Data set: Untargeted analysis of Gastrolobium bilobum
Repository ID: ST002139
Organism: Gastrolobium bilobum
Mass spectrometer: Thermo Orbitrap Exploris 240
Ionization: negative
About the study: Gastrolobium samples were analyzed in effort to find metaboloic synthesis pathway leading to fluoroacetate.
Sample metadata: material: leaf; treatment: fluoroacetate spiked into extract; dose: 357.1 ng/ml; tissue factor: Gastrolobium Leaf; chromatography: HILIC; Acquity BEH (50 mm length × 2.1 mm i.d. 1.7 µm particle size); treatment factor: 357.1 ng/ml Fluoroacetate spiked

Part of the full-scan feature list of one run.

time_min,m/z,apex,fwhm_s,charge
1.42,228.0726,1.3e5,2,-
1.42,129.9758,5.1e4,3,-
1.43,314.1093,5.5e5,2,1
1.43,157.8719,1.3e5,8,-
1.43,384.8461,6.2e4,7,-
1.43,486.7660,4.9e4,5,-
1.43,197.9632,4.6e4,2,-
1.43,297.1191,4.5e5,2,1
1.43,155.8742,1.8e5,8,-
1.43,365.1068,1.2e5,2,-
1.43,168.8363,1.0e5,4,-
1.43,137.9867,4.8e4,3,-
1.43,472.8338,4.6e4,1,-
1.43,340.8366,1.5e5,7,-
1.43,136.9098,1.0e5,7,-
1.43,378.8101,7.0e4,2,-
1.43,330.8071,6.2e4,2,-
1.43,248.8871,6.2e4,6,-
1.43,339.8383,3.6e5,9,-
1.43,287.0903,3.1e5,2,1
1.43,170.8333,1.7e5,8,-
1.43,245.9842,1.6e5,16,-
1.43,141.8681,1.5e5,2,-
1.43,376.8125,1.3e5,4,-
1.43,226.8013,8.5e4,6,-
1.43,212.8846,6.7e4,1,-
1.43,387.8427,4.7e4,6,-
1.43,274.8901,4.6e4,8,-
1.44,182.8967,1.1e5,7,-
1.44,326.9034,8.1e4,3,-
1.44,408.8233,7.7e4,3,-
1.44,364.8726,7.3e4,11,-
1.44,338.8593,7.0e4,6,-
1.44,180.8996,3.4e5,8,-
1.44,172.8305,9.8e4,4,-
1.44,285.9086,9.6e4,8,-
1.44,132.8646,4.5e4,3,-
1.44,258.9159,2.1e5,4,-
1.44,224.8035,1.3e5,11,-
1.44,325.8623,7.1e4,8,-
1.44,238.0487,5.4e4,2,-
1.44,265.0678,1.0e5,2,-
1.44,404.8462,6.7e4,3,-
1.44,368.0834,4.4e4,1,-
1.45,66.0098,9.4e4,3,-
1.45,299.0904,5.8e4,1,-
1.45,468.2087,1.4e5,1,-
1.45,326.1093,1.1e5,1,-
1.45,451.2185,7.7e4,2,-
1.45,182.9992,4.9e4,3,-
1.46,117.0193,1.4e5,2,-
1.46,423.1122,1.4e5,2,-
1.46,309.1193,1.0e5,2,-
1.46,403.1147,8.2e4,1,-
1.46,662.1399,7.4e4,2,-
1.46,345.0958,3.8e5,1,1
1.46,495.1468,2.4e5,1,1
1.46,171.0663,2.2e5,1,1
1.46,69.2409,2.2e5,2,-
1.46,432.1512,1.3e5,1,-
1.46,293.1761,4.9e4,6,-
1.46,221.9030,4.4e4,1,-
1.46,355.1246,3.1e5,1,1
1.46,688.1628,1.2e5,2,-
1.46,478.1567,1.1e5,1,1
1.46,468.1275,1.0e5,1,-
1.46,147.0663,1.3e5,2,-
1.46,691.1486,4.8e4,2,-
1.46,216.0878,4.4e4,2,-
1.47,192.8406,4.5e4,5,-
1.47,342.1041,1.6e5,2,-
1.47,161.8847,5.2e4,2,-
1.47,325.1142,9.0e4,2,-
1.48,191.0197,2.5e5,3,-
1.48,175.0611,1.4e5,2,-
1.48,315.0853,7.4e4,4,-
1.48,122.9755,4.9e4,5,-
1.48,76.2404,4.8e4,2,-
1.48,273.0253,4.6e4,2,-
1.48,659.1383,5.7e5,2,1
1.48,669.1672,2.9e5,2,1
1.48,343.1399,1.4e5,1,-
1.48,69.3523,7.2e4,1,-
1.48,355.1037,1.7e5,1,-
1.48,737.1544,6.6e4,2,-
1.48,502.2143,5.9e4,2,-
1.48,231.9166,4.4e4,2,-
1.48,142.8967,4.4e4,6,-
1.49,371.1017,1.7e5,1,-
1.49,701.1734,7.6e4,1,-
1.49,723.0867,5.1e4,3,-
1.49,100.9049,4.8e4,3,-
1.49,269.0315,3.7e5,2,1
1.49,205.9324,1.3e5,2,-
1.49,361.0730,8.1e4,1,-
1.49,174.0125,4.8e4,2,-
1.49,388.0921,3.1e5,1,1
1.49,215.0392,1.5e5,2,-
1.49,199.8869,7.7e4,1,-
1.49,85.0295,5.7e4,6,-
1.49,135.0425,4.9e4,3,-
1.49,242.9898,4.8e4,2,-
1.49,222.9347,4.7e5,1,-
1.49,261.0004,3.8e5,2,-
1.49,99.0088,3.2e5,5,-
1.49,263.9380,1.5e5,2,-
1.49,144.9919,1.4e5,2,-
1.49,237.9386,1.1e5,1,-
1.49,207.9186,1.1e5,2,-
1.49,176.9007,8.9e4,1,-
1.49,392.1201,5.9e4,1,-
1.49,214.9030,4.9e4,1,-
1.49,145.0507,4.6e4,5,-
1.50,204.0878,1.6e5,2,-
1.50,336.8588,1.5e5,9,-
1.50,212.9059,1.3e5,1,-
1.50,98.9068,1.2e5,5,-
1.50,136.9098,1.1e5,1,-
1.50,174.9028,1.0e5,2,-
1.50,197.0287,1.0e5,2,-
1.50,178.9449,7.3e4,1,-
1.50,176.9297,6.1e4,2,-
1.50,174.9879,5.8e4,2,-
1.50,123.0099,5.4e4,1,-
1.50,254.9408,5.1e4,1,-
1.50,368.8651,5.0e4,1,-
1.50,239.9250,4.5e4,1,-
1.50,418.8473,4.4e4,1,-
1.50,165.0226,2.0e5,2,-
1.50,251.0207,1.3e5,3,-
1.50,290.9222,1.2e5,1,-
1.50,297.1193,8.1e4,2,-
1.50,175.0248,6.7e4,7,-
1.50,80.0016,5.9e4,4,-
1.50,224.9351,5.7e4,1,-
1.50,423.1426,5.4e4,1,-
1.50,190.8883,5.3e4,9,-
1.50,287.0902,5.3e4,1,-
1.50,322.9285,4.4e4,1,-
1.50,450.1618,1.7e5,1,1
1.50,68.9957,1.4e5,5,-
1.50,370.0994,7.5e4,1,-
1.50,267.0833,6.3e4,1,-
1.50,79.0176,5.3e4,5,-
1.50,373.1156,5.3e4,2,-
1.50,280.8932,4.6e4,1,-
1.51,500.1626,4.8e4,1,-
1.51,307.8559,4.5e4,3,-
1.51,235.0823,1.3e5,2,-
1.51,168.9810,5.8e4,4,-
1.52,94.9807,2.4e5,1,-
1.52,166.0509,4.4e5,1,1
1.52,656.1467,2.1e5,2,1
1.52,629.1277,1.8e5,2,1
1.52,376.0885,1.5e5,1,-
1.52,140.9861,5.0e4,7,-
1.52,363.9732,4.8e4,1,-
1.52,311.9311,4.7e4,1,-
1.52,351.1198,9.8e4,2,-
1.53,188.0353,5.1e5,1,1
1.53,309.9341,6.6e4,1,-
1.53,144.9433,4.5e4,3,-
1.53,207.0510,4.4e4,11,-
1.53,68.0016,1.1e5,2,-
1.53,163.9857,6.0e4,2,-
1.53,230.9983,5.8e4,3,-
1.53,227.0572,7.8e4,3,-
1.53,138.9069,4.8e4,7,-
1.53,181.0176,3.6e5,3,-
1.53,366.8571,5.4e4,6,-
1.53,126.8809,1.1e5,2,-
1.53,199.0378,9.0e4,2,-
1.53,384.8457,4.4e4,5,-
1.54,376.8124,1.2e5,7,-
1.54,401.1090,1.1e5,1,-
1.54,407.1094,7.5e4,1,-
1.54,209.0666,6.4e4,1,-
1.54,311.1686,6.2e4,2,-
1.54,239.0772,1.1e5,13,-
1.54,221.0667,1.0e5,1,-
1.54,228.9998,8.9e4,3,-
1.54,63.9926,6.0e4,2,-
1.54,125.9000,5.8e4,4,-
1.54,189.8632,4.9e4,2,-
1.54,386.8412,2.5e5,8,-
1.54,133.0506,2.4e5,1,-
1.54,284.0624,2.0e5,2,-
1.54,245.9843,1.8e5,7,-
1.54,257.0433,1.4e5,2,-
1.54,391.0801,7.8e4,1,-
1.54,331.9324,5.5e4,8,-
1.54,88.0040,4.6e4,3,-
1.54,197.8898,1.8e5,6,-
1.54,418.0989,7.6e4,1,-
1.54,378.8099,6.8e4,6,-
1.54,259.0403,5.9e4,1,-
1.54,236.8304,5.4e4,5,-
1.55,146.9659,2.8e5,7,-
1.55,157.8720,1.3e5,7,-
1.55,247.0725,8.2e4,2,-
1.55,190.8586,6.6e4,7,-
1.55,175.9812,4.5e4,3,-
1.55,87.0087,1.3e5,6,-
1.55,184.9842,4.4e4,5,-
1.55,371.0981,8.2e4,1,-
1.55,174.8649,6.4e4,7,-
1.55,243.1713,4.6e4,1,-
1.55,227.0620,4.6e4,1,-
1.55,134.8611,4.5e4,2,-
1.55,361.0696,9.4e4,1,-
1.55,326.8300,7.4e4,7,-
1.55,388.0885,6.7e4,1,-
1.56,327.8592,5.1e4,4,-
1.56,183.8483,4.9e4,2,-
1.56,216.8769,1.3e5,4,-
1.56,404.8461,7.3e4,3,-
1.56,226.0124,6.3e4,8,-
1.56,271.9212,4.4e4,3,-
1.56,159.8786,5.8e4,4,-
1.56,194.9886,5.7e4,10,-
1.56,191.0197,1.8e5,3,-
1.56,231.9375,1.5e5,3,-
1.56,337.8433,8.8e4,4,-
1.56,372.8079,5.4e4,1,-
1.56,187.0194,4.7e4,3,-
1.57,340.8372,1.5e5,6,-
1.57,185.0222,1.3e5,5,-
1.57,188.8614,9.7e4,5,-
1.57,197.9632,5.4e4,7,-
1.57,175.0611,5.3e4,2,-
1.57,406.0990,5.1e4,1,-
1.57,196.8944,4.7e4,1,-
1.57,364.8720,4.5e4,2,-
1.57,248.9594,4.5e4,4,-
1.57,339.8383,5.4e5,8,-
1.57,408.8229,9.3e4,4,-
1.57,244.0828,6.0e4,1,-
1.57,96.9696,5.6e4,5,-
1.57,195.8552,4.9e4,5,-
1.57,68.9957,1.7e5,4,-
1.57,496.1307,1.3e5,1,-
1.57,479.1405,1.1e5,1,-
1.57,267.0734,9.1e4,1,-
1.57,238.8583,6.5e4,4,-
1.58,469.1119,1.1e5,1,-
1.58,232.7639,1.1e5,5,-
1.58,143.8652,9.4e4,7,-
1.58,190.8424,8.7e4,8,-
1.58,163.0248,5.6e4,4,-
1.58,338.8591,5.0e4,5,-
1.58,238.8701,4.7e4,4,-
1.58,159.8692,4.5e4,4,-
1.58,162.9781,4.4e4,1,-
1.58,335.8910,1.7e5,7,-
1.58,128.8781,9.0e4,7,-
1.58,129.9758,6.6e4,3,-
1.58,239.9030,6.6e4,7,-
1.58,149.0456,4.6e4,2,-
1.58,138.8601,2.0e5,7,-
1.58,240.8709,6.3e4,6,-
1.58,161.0091,5.9e4,1,-
1.58,214.8800,3.8e5,6,-
1.58,137.9867,5.9e4,5,-
1.58,190.9341,5.1e4,5,-
1.59,344.9791,9.9e4,13,-
1.59,191.9319,5.4e4,2,-
1.59,255.9267,4.4e4,3,-
1.59,285.9086,1.1e5,6,-
1.59,388.8414,7.2e4,5,-
1.59,274.8903,6.2e4,6,-
1.59,68.9957,1.6e5,1,-
1.59,273.0748,8.6e4,1,-
1.59,197.8522,6.1e4,6,-
1.59,256.8222,5.2e4,2,-
1.59,88.0040,4.7e4,3,-
1.59,155.8742,2.3e5,8,-
1.59,472.8335,6.7e4,3,-
1.59,122.9755,5.3e4,5,-
1.59,258.8190,4.4e4,1,-
1.60,168.9894,8.7e4,7,-
1.60,230.9983,6.7e4,2,-
1.60,343.0457,6.5e4,3,-
1.60,230.9409,5.8e4,3,-
1.60,341.8351,2.1e5,7,1
1.60,212.9793,1.7e5,10,-
1.60,318.9798,1.6e5,11,-
1.60,161.0455,7.4e4,6,-
1.60,173.0044,6.7e4,8,-
1.60,372.8080,4.7e4,1,-
1.60,378.1406,3.3e5,1,-
1.60,332.1352,1.4e5,1,-
1.60,216.0361,1.2e5,3,-
1.60,411.1065,8.4e4,1,-
1.60,293.0490,2.7e5,3,-
1.60,368.1117,1.8e5,1,-
1.60,395.1309,1.6e5,1,-
1.60,438.1253,8.6e4,1,-
1.60,324.0605,8.5e4,1,-
1.60,421.1353,8.5e4,1,-
1.60,147.0663,8.5e4,4,-
1.60,267.9528,7.6e4,5,-
1.60,234.7615,6.5e4,5,-
1.60,184.9928,4.7e4,5,-
1.61,217.0298,4.8e5,4,-
1.61,230.7662,5.2e4,8,-
1.61,262.9761,4.9e4,16,-
1.61,225.0616,1.1e5,3,-
1.61,175.9418,9.5e4,1,-
1.61,170.9969,9.3e4,1,-
1.61,351.0795,7.1e4,1,-
1.61,191.0562,5.8e4,4,-
1.61,141.9363,5.4e4,2,-
1.61,332.0831,4.6e4,1,-
1.61,306.0161,4.5e4,2,-
1.61,149.0455,4.5e4,1,-
1.61,224.8035,1.3e5,7,-
1.61,244.9855,9.9e4,5,-
1.61,240.8553,5.7e4,5,-
1.61,237.8712,5.3e4,2,-
1.61,171.9469,5.3e4,3,-
1.61,258.9159,3.3e5,7,-
1.61,183.9919,3.0e5,30,-
1.61,179.0561,2.6e5,3,-
1.61,248.9218,1.3e5,6,-
1.61,223.9085,9.0e4,5,-
1.61,207.0510,5.2e4,2,-
1.62,197.0666,3.9e5,1,-
1.62,358.0992,2.3e5,1,-
1.62,265.0541,1.5e5,2,-
1.62,326.9034,1.4e5,7,-
1.62,68.9957,1.3e5,1,-
1.62,341.1089,1.0e5,1,-
1.62,227.0574,9.6e4,5,-
1.62,202.9290,7.2e4,4,-
1.62,210.9691,6.8e4,3,-
1.62,166.9937,5.4e4,7,-
1.62,192.8408,4.9e4,2,-
1.62,125.8999,4.6e4,4,-
1.62,91.0006,4.3e5,2,-
1.62,189.0349,3.5e5,1,-
1.62,151.0612,2.5e5,2,-
1.62,226.8012,9.5e4,9,-
1.62,260.9164,6.0e4,1,-
1.62,142.9445,5.0e4,4,-
1.62,363.9732,4.6e4,2,-
1.62,214.0568,1.8e5,2,-
1.62,299.9191,1.7e5,4,-
1.62,163.9858,5.8e4,4,-
1.62,128.9596,9.4e4,8,-
1.62,139.0037,7.1e4,1,-
1.62,210.9312,6.6e4,4,-
1.63,89.0244,5.7e5,31,-
1.63,235.9261,3.6e5,32,-
1.63,469.1117,2.1e5,1,-
1.63,496.1303,2.1e5,1,-
1.63,269.0546,1.9e5,1,-
1.63,479.1406,1.8e5,1,-
1.63,188.9415,1.7e5,4,-
1.63,129.9364,1.2e5,6,-
1.63,185.9474,1.1e5,5,-
1.63,355.0095,9.9e4,9,-
1.63,235.9536,7.2e4,4,-
1.63,471.1089,6.3e4,1,-
1.63,217.0360,6.3e4,1,-
1.63,172.9579,5.7e4,3,-
1.63,182.9847,1.7e5,1,-
1.63,296.0735,1.2e5,1,-
1.63,160.8388,8.8e4,1,-
1.63,316.8746,7.0e4,3,-
1.63,271.0516,6.2e4,1,-
1.63,347.8328,5.7e4,4,-
1.63,176.8260,5.4e4,3,-
1.63,195.9058,5.1e4,5,-
1.63,342.8774,4.9e4,1,-
1.63,199.8506,4.8e4,1,-
1.63,174.9561,4.7e4,4,-
1.63,233.9298,4.3e5,6,-
1.63,362.9698,4.2e5,16,-
1.63,168.8362,3.2e5,5,-
1.63,273.8911,1.6e5,4,-
1.63,249.9423,1.2e5,3,-
1.63,157.9314,8.5e4,6,-
1.63,394.8908,6.9e4,3,-
1.63,145.9309,5.2e4,1,-
1.63,140.9860,5.2e4,1,-
1.63,144.9235,5.0e5,4,-
1.63,118.9925,3.1e5,17,-
1.63,172.8303,3.0e5,6,-
1.63,173.9261,2.5e5,9,-
1.63,300.0937,1.8e5,1,-
1.63,68.9958,1.4e5,2,-
1.63,174.8286,1.3e5,5,-
1.63,177.9032,1.2e5,3,-
1.63,275.8797,9.0e4,6,-
1.63,180.9730,6.8e4,4,-
1.63,194.9243,5.6e4,9,-
1.63,236.8304,5.0e4,2,-
1.64,100.9336,4.9e5,4,-
1.64,194.9058,3.3e5,4,-
1.64,208.9346,1.3e5,2,-
